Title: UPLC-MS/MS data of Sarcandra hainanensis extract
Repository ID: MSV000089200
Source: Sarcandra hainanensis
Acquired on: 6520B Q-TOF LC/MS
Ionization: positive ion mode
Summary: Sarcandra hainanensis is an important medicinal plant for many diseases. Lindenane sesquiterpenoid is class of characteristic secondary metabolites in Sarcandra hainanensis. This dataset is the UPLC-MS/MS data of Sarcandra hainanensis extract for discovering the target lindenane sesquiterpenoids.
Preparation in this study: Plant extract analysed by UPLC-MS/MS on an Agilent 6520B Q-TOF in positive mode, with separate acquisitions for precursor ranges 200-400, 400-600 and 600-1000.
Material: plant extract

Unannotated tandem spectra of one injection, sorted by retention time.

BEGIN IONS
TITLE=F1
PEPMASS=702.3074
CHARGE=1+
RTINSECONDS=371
167.083 30
171.108 28
197.100 40
199.107 45
211.078 42
211.102 33
213.105 43
215.102 45
223.068 30
225.086 52
226.092 28
227.108 83
229.113 75
237.090 29
241.083 100
241.117 53
242.090 33
423.185 38
END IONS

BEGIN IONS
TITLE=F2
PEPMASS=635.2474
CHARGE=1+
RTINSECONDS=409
105.069 42
119.086 24
197.108 30
213.088 35
223.079 47
225.089 53
241.084 100
242.089 23
289.120 24
365.195 23
391.166 40
409.175 38
419.164 30
437.167 42
439.185 31
455.190 39
465.173 39
483.170 23
END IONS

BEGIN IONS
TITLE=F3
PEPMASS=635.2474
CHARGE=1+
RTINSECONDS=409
89.060 31
91.051 37
155.082 35
183.083 33
197.090 31
213.090 100
223.076 58
225.093 55
305.132 36
335.143 32
337.129 39
347.148 30
348.143 31
349.147 32
361.155 36
376.149 33
377.139 54
386.109 38
END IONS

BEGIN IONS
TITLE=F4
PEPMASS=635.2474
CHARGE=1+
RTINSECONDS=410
105.070 55
185.097 41
223.075 46
241.084 100
309.145 52
310.123 40
337.194 36
347.175 35
359.143 49
363.154 41
377.145 44
381.157 40
391.159 48
409.175 71
437.177 68
455.161 71
465.158 47
483.172 49
END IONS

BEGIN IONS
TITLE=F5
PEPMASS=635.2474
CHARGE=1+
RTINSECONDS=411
117.067 34
139.042 30
157.099 38
163.039 34
173.091 36
211.107 28
213.090 100
223.071 40
225.088 48
241.082 41
297.132 29
331.139 32
333.124 41
348.138 33
353.152 33
363.156 29
377.159 29
437.176 33
END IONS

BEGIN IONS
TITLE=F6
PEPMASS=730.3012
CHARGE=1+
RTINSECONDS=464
409.178 10
410.174 9
419.172 10
437.173 63
438.180 22
441.203 13
455.181 43
465.158 12
469.203 33
470.199 11
483.170 17
497.189 56
498.191 19
515.203 100
516.209 35
533.217 12
677.251 12
696.269 9
END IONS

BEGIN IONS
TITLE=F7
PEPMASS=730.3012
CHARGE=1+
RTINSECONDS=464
119.085 13
381.184 14
409.178 36
410.176 11
419.164 21
427.196 10
437.170 100
438.177 36
441.207 28
455.185 50
456.186 17
465.167 9
469.196 29
470.197 12
479.183 9
497.197 30
498.201 9
515.201 19
END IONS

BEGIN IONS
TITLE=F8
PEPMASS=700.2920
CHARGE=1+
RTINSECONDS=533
209.082 19
291.137 19
295.111 13
335.125 12
381.135 36
397.173 15
425.172 43
426.176 12
429.199 12
443.181 39
444.187 11
453.162 22
457.198 75
458.201 24
471.171 15
485.196 40
503.204 100
504.209 23
END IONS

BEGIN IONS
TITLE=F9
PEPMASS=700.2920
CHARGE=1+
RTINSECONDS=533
209.081 21
277.120 52
291.136 87
292.140 18
321.111 18
335.127 27
363.129 18
369.179 17
379.169 18
397.179 44
425.173 100
426.179 37
439.188 28
443.182 54
453.164 26
457.200 62
458.193 21
503.204 26
END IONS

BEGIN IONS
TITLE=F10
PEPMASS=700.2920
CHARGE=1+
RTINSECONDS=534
259.107 24
277.121 63
291.138 56
321.105 21
335.126 39
353.188 35
369.174 25
379.165 39
380.166 22
381.184 24
397.177 93
398.184 28
407.160 40
425.170 100
426.175 32
443.181 29
453.171 32
457.198 35
END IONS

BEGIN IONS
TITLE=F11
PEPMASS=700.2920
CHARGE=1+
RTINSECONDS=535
209.080 29
277.123 12
291.140 21
335.134 11
381.141 26
397.178 30
399.188 12
425.172 58
443.179 44
444.182 13
453.167 15
457.198 67
458.196 19
485.194 42
486.193 15
503.202 100
504.205 32
665.251 17
END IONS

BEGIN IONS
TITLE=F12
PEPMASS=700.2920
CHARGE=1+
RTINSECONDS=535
209.084 17
277.119 21
291.137 50
321.109 29
335.120 31
379.166 18
381.178 22
397.181 34
425.172 100
426.178 33
429.204 25
443.185 55
444.176 23
453.167 31
457.197 78
458.195 38
485.193 25
503.207 26
END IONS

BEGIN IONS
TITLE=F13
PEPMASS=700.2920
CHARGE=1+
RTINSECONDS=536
119.084 31
232.121 23
233.133 26
275.107 26
277.123 41
291.135 52
351.173 37
353.182 23
355.160 25
369.172 28
379.166 38
397.173 80
399.185 23
407.161 29
425.172 100
426.174 41
443.188 37
457.198 31
END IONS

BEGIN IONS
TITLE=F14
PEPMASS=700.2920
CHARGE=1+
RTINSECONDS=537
209.081 45
277.121 16
291.133 23
295.116 15
381.139 41
397.184 17
425.172 57
426.174 17
443.184 46
444.192 15
453.167 15
457.194 65
458.198 21
485.193 59
486.191 19
503.204 100
504.212 32
665.251 22
END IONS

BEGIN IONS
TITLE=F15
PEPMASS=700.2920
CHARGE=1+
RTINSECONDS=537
209.082 26
263.095 19
275.107 22
277.118 62
291.133 41
351.174 35
353.181 24
369.192 24
379.168 30
381.187 22
397.177 46
398.184 21
407.159 26
425.174 100
426.180 22
443.177 39
453.161 20
457.194 20
END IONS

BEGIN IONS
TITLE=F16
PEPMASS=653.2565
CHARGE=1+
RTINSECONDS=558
223.075 52
225.087 56
227.103 22
241.084 90
363.172 29
391.170 38
409.179 60
419.173 41
420.169 21
421.182 26
437.175 85
438.179 31
455.184 54
465.170 45
466.163 22
483.180 100
484.179 51
502.186 21
END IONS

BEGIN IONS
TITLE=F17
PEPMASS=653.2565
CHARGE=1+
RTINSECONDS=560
119.084 19
223.073 65
225.090 38
226.098 17
241.083 81
391.163 20
392.168 16
393.175 20
409.180 30
419.153 35
437.174 54
438.171 22
447.149 31
455.185 23
456.185 22
465.167 53
483.178 100
484.192 20
END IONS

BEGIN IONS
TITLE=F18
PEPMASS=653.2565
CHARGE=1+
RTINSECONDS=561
105.069 22
119.082 24
197.090 18
213.091 42
223.075 62
225.085 57
241.086 100
325.115 20
330.130 19
332.149 21
347.175 20
348.154 19
351.132 23
351.173 18
378.158 22
391.159 28
392.167 19
419.165 30
END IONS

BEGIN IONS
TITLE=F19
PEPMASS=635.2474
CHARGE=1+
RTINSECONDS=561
225.087 30
241.081 63
242.086 30
376.165 29
393.169 37
409.174 41
411.188 34
419.169 29
437.167 100
455.187 68
465.166 91
466.166 30
483.171 88
484.191 54
501.175 54
599.220 39
617.249 41
635.246 45
END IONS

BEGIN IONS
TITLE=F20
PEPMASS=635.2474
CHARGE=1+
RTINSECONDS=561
69.035 38
119.082 26
133.096 27
213.094 36
223.071 35
225.082 61
241.080 100
307.108 24
331.140 34
349.126 28
381.170 28
391.162 32
395.157 29
409.165 30
419.164 27
437.175 35
465.164 33
483.167 25
END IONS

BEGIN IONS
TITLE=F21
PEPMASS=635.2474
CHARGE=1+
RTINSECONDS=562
81.035 30
119.083 31
167.077 35
201.087 35
213.095 100
223.072 80
241.078 50
244.097 35
307.142 34
320.148 30
324.133 32
335.140 28
348.147 52
366.155 28
376.137 37
377.137 35
381.172 32
437.182 30
END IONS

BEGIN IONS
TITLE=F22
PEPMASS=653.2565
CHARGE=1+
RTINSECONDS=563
223.075 75
225.089 53
241.083 100
242.083 36
365.171 24
381.184 19
391.160 22
393.186 24
409.175 46
410.184 25
419.164 39
437.172 69
438.180 27
455.186 26
465.167 69
483.175 86
484.175 40
501.185 22
END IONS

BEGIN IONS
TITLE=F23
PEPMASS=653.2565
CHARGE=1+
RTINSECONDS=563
119.088 24
209.060 23
213.088 43
223.071 70
223.106 24
225.092 72
241.084 100
335.149 25
346.122 23
363.170 44
381.176 36
391.167 59
409.180 44
419.168 22
437.175 47
438.174 22
483.178 25
653.261 26
END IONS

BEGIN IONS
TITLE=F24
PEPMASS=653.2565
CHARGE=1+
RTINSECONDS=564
83.047 19
169.096 19
181.095 23
185.090 20
209.092 29
211.104 18
213.089 39
223.076 56
225.090 61
241.083 100
292.124 19
335.136 22
347.184 20
353.143 22
363.157 28
376.144 18
381.185 19
409.168 21
END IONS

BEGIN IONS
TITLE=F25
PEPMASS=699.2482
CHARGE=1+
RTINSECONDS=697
213.088 17
225.090 21
241.084 21
409.178 21
419.171 19
423.175 9
425.134 19
426.138 11
437.170 63
437.264 9
438.175 22
455.177 12
465.165 44
466.168 15
469.204 15
483.179 100
484.182 30
487.217 13
END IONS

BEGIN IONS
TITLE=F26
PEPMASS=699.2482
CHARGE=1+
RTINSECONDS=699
99.044 47
119.084 32
135.079 26
199.072 27
213.092 47
223.075 53
225.090 54
237.090 40
241.085 82
391.162 52
409.175 69
419.160 35
425.147 25
437.175 100
438.177 45
465.171 50
483.176 84
484.173 27
END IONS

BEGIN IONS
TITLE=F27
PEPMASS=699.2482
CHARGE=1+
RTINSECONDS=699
99.043 63
119.084 28
135.079 46
197.094 53
213.093 99
223.075 68
225.090 100
227.102 43
237.090 68
241.087 47
351.139 29
363.170 53
365.186 33
391.165 48
409.174 57
410.181 36
419.166 32
437.171 64
END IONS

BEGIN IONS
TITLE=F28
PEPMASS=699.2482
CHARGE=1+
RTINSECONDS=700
99.043 9
213.090 25
223.075 10
225.094 15
237.085 13
241.087 15
391.165 9
409.177 17
419.166 16
425.137 13
437.172 65
438.173 20
455.184 9
465.164 52
466.167 12
483.177 100
484.180 32
699.242 10
END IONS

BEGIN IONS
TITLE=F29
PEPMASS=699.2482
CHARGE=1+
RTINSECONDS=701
99.045 43
135.080 42
169.098 35
185.098 43
211.076 42
213.087 94
223.074 85
225.092 100
227.102 49
237.090 52
241.084 68
335.150 32
363.165 37
365.181 42
381.162 39
391.165 65
409.178 68
437.164 72
END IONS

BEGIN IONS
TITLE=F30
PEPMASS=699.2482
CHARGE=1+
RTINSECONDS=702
119.086 9
213.089 32
225.092 14
237.092 9
241.084 11
391.167 9
393.180 12
409.174 22
419.158 13
425.144 17
437.171 69
438.173 23
455.181 16
465.166 42
466.169 11
483.176 100
484.181 33
485.188 8
END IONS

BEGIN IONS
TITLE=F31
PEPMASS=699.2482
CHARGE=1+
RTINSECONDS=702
99.043 37
135.079 38
213.089 40
223.072 38
225.091 58
237.091 50
241.085 56
391.167 40
393.178 21
409.178 62
419.159 23
421.172 21
425.142 31
437.170 100
438.175 32
447.159 20
465.163 55
483.178 54
END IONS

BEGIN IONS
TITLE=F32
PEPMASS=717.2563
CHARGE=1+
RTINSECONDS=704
105.072 13
225.091 20
241.088 28
375.160 13
391.165 22
409.174 25
419.164 22
437.174 49
438.171 13
447.160 22
465.169 100
466.167 31
469.196 14
483.176 56
484.180 15
487.207 22
681.256 16
699.238 21
END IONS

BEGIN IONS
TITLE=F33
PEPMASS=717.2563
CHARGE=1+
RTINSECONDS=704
99.042 54
105.069 47
119.083 71
169.099 60
211.068 39
213.091 62
223.077 87
225.086 47
239.100 54
241.087 100
353.140 55
363.170 57
391.167 53
395.154 42
409.178 50
437.166 72
447.163 38
465.170 46
END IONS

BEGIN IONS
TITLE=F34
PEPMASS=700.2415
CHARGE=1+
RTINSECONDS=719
121.064 5
145.027 2
177.053 69
177.171 2
178.057 8
285.105 4
314.137 100
315.141 19
316.149 3
439.096 5
END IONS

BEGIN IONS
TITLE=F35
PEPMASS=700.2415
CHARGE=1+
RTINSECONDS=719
121.064 15
145.027 8
177.053 100
177.207 2
178.058 10
314.136 32
315.141 5
END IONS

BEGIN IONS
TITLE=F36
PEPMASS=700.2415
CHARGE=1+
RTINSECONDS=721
121.063 11
145.027 6
177.054 100
178.057 8
314.137 32
315.140 7
END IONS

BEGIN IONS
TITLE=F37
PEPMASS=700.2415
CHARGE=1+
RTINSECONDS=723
121.064 10
145.028 7
177.054 100
177.209 2
178.056 10
314.136 29
315.144 5
END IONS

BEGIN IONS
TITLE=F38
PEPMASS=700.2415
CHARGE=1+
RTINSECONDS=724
121.063 4
145.025 4
177.053 74
177.173 2
178.059 7
291.159 3
314.137 100
315.141 22
316.136 3
387.111 3
439.098 9
END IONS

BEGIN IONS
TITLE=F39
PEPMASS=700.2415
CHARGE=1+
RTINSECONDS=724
121.063 12
145.027 10
177.053 100
178.057 6
291.153 3
314.139 29
315.141 6
439.104 2
END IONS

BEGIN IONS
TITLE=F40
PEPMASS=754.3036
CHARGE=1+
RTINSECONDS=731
371.113 12
393.181 9
409.180 12
437.171 79
438.177 31
447.156 9
455.187 25
465.169 47
466.170 16
483.176 100
484.180 33
485.184 11
583.225 20
584.219 12
601.206 34
602.206 15
701.260 46
702.255 20
END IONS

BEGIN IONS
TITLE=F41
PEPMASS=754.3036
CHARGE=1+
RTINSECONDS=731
83.052 16
223.073 12
225.091 22
241.082 18
339.093 13
371.109 15
391.164 23
393.183 12
395.165 17
409.179 22
419.163 16
437.171 100
438.178 27
455.180 27
465.169 48
466.179 18
483.182 67
484.186 23
END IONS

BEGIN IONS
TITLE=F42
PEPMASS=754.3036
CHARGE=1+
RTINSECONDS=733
259.094 8
371.115 14
381.185 8
409.175 12
419.167 9
437.173 69
438.177 22
455.184 23
465.166 59
466.179 11
483.177 100
484.183 26
485.182 7
583.227 15
601.211 23
602.208 10
701.254 45
702.265 20
END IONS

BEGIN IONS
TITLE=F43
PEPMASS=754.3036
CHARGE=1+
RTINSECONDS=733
83.049 21
223.068 11
225.091 13
241.082 22
259.094 15
363.169 13
391.161 14
395.165 12
409.175 32
410.178 10
419.164 20
437.172 100
438.174 21
455.183 20
465.166 50
466.168 17
483.175 71
484.179 22
END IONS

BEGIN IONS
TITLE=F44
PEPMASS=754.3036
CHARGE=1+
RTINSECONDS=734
83.049 41
105.072 34
177.054 25
213.090 31
223.074 39
225.091 27
237.095 27
241.082 38
391.165 43
395.158 32
409.178 56
411.157 28
419.162 48
437.171 100
438.176 40
455.177 24
465.165 54
483.179 32
END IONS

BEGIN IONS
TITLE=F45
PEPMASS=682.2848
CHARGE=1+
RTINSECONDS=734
377.153 14
395.157 35
405.144 17
423.153 63
425.167 17
437.177 19
439.187 21
441.163 55
442.166 22
451.153 14
455.183 91
456.189 31
469.166 29
473.197 15
483.176 29
501.188 100
502.191 28
529.182 20
END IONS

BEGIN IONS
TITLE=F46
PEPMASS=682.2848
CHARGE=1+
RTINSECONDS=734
83.050 20
377.156 24
379.166 26
395.162 58
396.167 24
397.174 24
405.142 28
407.156 27
423.158 100
424.159 23
425.169 22
437.171 24
441.166 38
442.170 25
455.182 72
456.182 30
483.179 18
501.188 22
END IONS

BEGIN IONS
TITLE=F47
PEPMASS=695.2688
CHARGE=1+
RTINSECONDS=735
223.071 22
225.081 19
241.082 15
391.163 17
393.178 22
395.170 16
409.176 26
419.159 30
431.172 20
437.170 78
438.182 20
455.176 23
465.166 55
466.171 18
483.176 100
484.180 31
527.199 20
695.262 16
END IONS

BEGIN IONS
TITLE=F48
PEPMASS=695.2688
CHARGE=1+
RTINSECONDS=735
119.087 32
223.074 90
225.084 57
241.085 67
363.146 42
377.145 29
381.183 38
391.168 49
392.170 30
409.178 54
419.166 59
421.173 30
435.152 38
437.169 100
438.177 34
447.149 35
465.169 74
483.174 71
END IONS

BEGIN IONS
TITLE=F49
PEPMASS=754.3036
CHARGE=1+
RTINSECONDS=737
371.115 19
391.167 11
409.172 16
419.157 11
437.172 82
438.174 22
439.175 9
447.158 10
455.181 17
465.165 71
466.170 15
483.176 100
484.183 37
501.183 9
583.223 23
601.201 24
701.255 55
702.265 22
END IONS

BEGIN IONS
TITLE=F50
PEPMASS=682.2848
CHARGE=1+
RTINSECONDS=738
349.151 33
351.164 25
377.153 41
379.168 33
381.176 27
389.146 27
395.163 100
396.169 28
407.161 31
409.175 32
423.154 96
424.159 35
427.177 29
437.172 48
441.168 46
442.176 26
455.184 90
456.185 40
END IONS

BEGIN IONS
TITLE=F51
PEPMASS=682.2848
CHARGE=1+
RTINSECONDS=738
83.047 45
105.067 43
119.086 30
223.074 30
323.156 29
349.157 45
351.168 41
367.165 35
377.148 50
379.168 48
395.158 87
396.174 26
405.136 34
423.154 100
424.160 29
437.171 28
441.172 26
455.176 50
END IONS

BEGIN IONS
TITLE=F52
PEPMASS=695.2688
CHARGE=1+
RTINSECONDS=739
225.094 22
365.180 17
391.165 25
393.174 19
409.173 39
419.158 24
435.149 22
436.163 18
437.174 57
438.177 20
455.176 17
465.168 72
466.160 23
483.181 100
484.175 20
509.189 21
527.199 28
659.253 23
END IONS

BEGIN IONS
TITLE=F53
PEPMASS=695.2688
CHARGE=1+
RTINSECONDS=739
197.095 42
223.075 72
224.075 37
225.088 76
237.100 37
241.081 66
364.139 47
391.166 87
392.167 39
407.157 53
409.176 79
419.162 67
437.170 100
438.175 48
455.179 40
465.176 51
481.200 37
483.178 55
END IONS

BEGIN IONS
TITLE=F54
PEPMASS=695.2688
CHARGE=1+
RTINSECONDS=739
189.085 65
197.092 59
213.090 100
223.074 88
225.080 54
241.089 81
263.111 52
345.137 56
348.145 53
363.170 63
367.164 57
376.137 52
377.156 59
389.151 59
407.156 55
435.162 75
437.173 56
455.172 77
END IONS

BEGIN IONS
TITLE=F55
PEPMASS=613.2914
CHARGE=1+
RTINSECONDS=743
245.141 4
301.140 13
317.134 100
318.137 89
318.344 2
319.147 37
320.149 4
321.148 4
415.229 4
END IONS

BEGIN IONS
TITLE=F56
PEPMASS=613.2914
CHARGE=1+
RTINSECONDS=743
171.097 3
219.096 2
227.125 4
245.135 4
274.147 2
301.138 20
302.145 2
317.134 100
317.346 3
318.137 84
318.352 2
319.148 26
320.156 3
321.152 3
397.222 2
415.226 3
END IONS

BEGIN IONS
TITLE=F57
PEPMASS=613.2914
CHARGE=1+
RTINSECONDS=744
97.023 4
97.103 6
107.089 5
111.090 4
119.086 3
159.073 5
171.100 9
227.075 4
227.124 12
245.136 4
251.141 4
301.139 26
317.133 100
317.266 4
318.138 72
319.149 21
320.146 4
321.154 5
END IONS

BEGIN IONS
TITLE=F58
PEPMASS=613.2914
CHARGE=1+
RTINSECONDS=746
301.141 8
317.134 100
317.332 2
318.138 75
318.349 2
319.147 30
319.253 2
320.149 5
321.164 2
END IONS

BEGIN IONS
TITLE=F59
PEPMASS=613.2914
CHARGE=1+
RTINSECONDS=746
167.067 2
227.128 3
273.137 3
301.138 15
302.141 2
317.135 100
317.263 5
317.330 2
318.137 84
318.284 3
318.343 2
319.146 30
320.148 4
321.158 4
END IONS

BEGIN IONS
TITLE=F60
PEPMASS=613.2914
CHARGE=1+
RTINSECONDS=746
125.092 4
145.043 4
165.088 4
171.102 4
187.064 4
227.122 5
274.153 3
279.092 4
289.138 4
301.138 19
302.142 4
317.134 100
317.300 3
318.137 64
318.260 4
319.147 26
320.155 5
321.154 5
END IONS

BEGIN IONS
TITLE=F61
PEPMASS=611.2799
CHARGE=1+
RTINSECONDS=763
167.079 3
171.078 3
185.095 3
199.076 4
213.091 5
241.079 2
259.095 5
273.140 3
297.109 2
303.118 15
317.133 100
317.283 5
318.139 18
319.144 6
330.169 3
333.135 5
363.127 3
365.170 2
END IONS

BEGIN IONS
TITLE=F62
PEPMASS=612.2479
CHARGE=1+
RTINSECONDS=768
199.075 18
259.095 28
291.121 17
303.117 100
304.127 19
317.134 41
333.129 60
391.165 19
435.151 17
453.169 21
463.149 17
469.193 16
481.160 17
487.210 23
531.192 60
561.212 20
563.225 17
612.251 19
END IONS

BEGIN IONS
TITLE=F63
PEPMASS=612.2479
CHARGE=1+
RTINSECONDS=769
93.071 25
111.089 26
157.100 24
171.076 20
199.072 30
227.103 30
241.083 25
303.117 100
304.122 24
317.138 76
331.144 22
333.133 74
334.124 29
361.154 21
379.147 28
391.164 20
469.190 27
531.206 26
END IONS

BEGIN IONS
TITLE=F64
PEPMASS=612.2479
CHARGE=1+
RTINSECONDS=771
111.091 48
167.083 65
185.095 46
229.083 46
303.120 100
307.150 43
317.130 50
318.131 53
319.143 59
321.149 62
333.144 53
335.134 43
347.150 50
349.140 44
351.153 48
363.158 52
375.125 65
469.196 42
END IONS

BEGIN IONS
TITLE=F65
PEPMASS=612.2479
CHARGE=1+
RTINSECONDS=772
259.094 18
303.119 42
317.137 34
319.154 17
333.131 22
407.161 22
425.168 22
435.160 15
453.167 32
481.160 23
483.169 17
485.190 23
487.216 15
531.202 100
532.199 28
541.184 14
595.204 17
612.240 18
END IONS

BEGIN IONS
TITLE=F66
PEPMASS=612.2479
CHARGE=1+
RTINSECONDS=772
157.098 59
171.082 60
223.064 65
243.116 72
293.131 68
295.100 58
303.119 93
309.122 54
317.125 62
319.127 62
321.138 69
333.147 62
335.137 54
347.143 81
348.136 53
363.159 56
394.153 82
469.196 100
END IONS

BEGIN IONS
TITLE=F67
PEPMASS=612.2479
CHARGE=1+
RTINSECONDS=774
259.096 17
303.114 20
317.139 16
319.145 15
333.125 17
435.150 24
445.136 18
453.164 16
463.156 15
481.158 21
482.164 17
487.211 17
488.212 17
531.194 100
532.199 29
541.206 15
595.212 16
612.245 23
END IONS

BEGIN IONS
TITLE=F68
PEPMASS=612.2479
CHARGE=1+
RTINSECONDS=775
151.107 47
157.098 58
213.087 46
303.118 55
317.134 100
319.143 54
333.132 51
363.139 60
363.174 48
365.148 47
381.167 59
393.154 52
417.143 52
435.162 49
469.207 50
487.215 68
531.201 85
532.195 46
END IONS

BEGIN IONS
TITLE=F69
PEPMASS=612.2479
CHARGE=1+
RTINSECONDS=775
93.071 63
161.082 60
207.102 67
209.098 57
213.083 71
223.106 74
293.128 65
299.136 100
303.119 75
306.138 71
317.137 68
320.148 58
321.142 57
333.161 60
343.114 64
345.151 67
349.155 63
393.147 57
END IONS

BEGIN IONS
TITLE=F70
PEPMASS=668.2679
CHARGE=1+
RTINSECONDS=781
379.170 36
381.093 26
393.142 24
397.174 24
407.173 47
417.149 24
425.175 62
435.157 79
437.169 25
448.119 36
453.170 65
463.147 36
471.177 45
481.159 64
499.170 100
517.180 62
518.193 29
668.275 25
END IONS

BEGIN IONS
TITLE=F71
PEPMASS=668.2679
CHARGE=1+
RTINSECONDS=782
83.048 39
167.076 39
211.071 44
225.089 39
363.165 40
373.157 50
379.164 54
389.153 47
391.155 34
393.159 43
407.167 64
417.148 58
425.173 44
435.159 64
448.131 34
453.162 100
463.157 50
499.172 37
END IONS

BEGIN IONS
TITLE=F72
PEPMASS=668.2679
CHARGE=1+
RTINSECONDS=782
71.051 56
105.072 53
121.063 65
131.084 50
187.038 66
223.070 52
334.136 55
347.146 68
361.154 88
374.133 49
376.138 50
377.120 53
379.154 100
389.150 87
391.167 58
417.145 50
433.103 64
435.159 56
END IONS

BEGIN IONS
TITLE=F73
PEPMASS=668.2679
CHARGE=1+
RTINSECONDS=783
381.093 23
389.154 26
391.160 31
407.158 36
409.180 25
425.172 72
435.157 54
437.170 27
453.167 90
454.177 22
463.146 44
471.180 42
481.165 71
482.161 24
499.170 100
500.179 26
517.184 81
518.190 25
END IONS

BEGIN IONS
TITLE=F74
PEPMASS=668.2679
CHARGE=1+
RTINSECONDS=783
225.093 51
239.101 45
333.156 41
351.164 45
361.155 44
373.149 41
379.166 66
392.144 45
407.161 100
417.144 57
425.163 72
435.155 74
445.139 42
448.131 56
453.165 85
471.174 52
481.162 45
499.173 74
END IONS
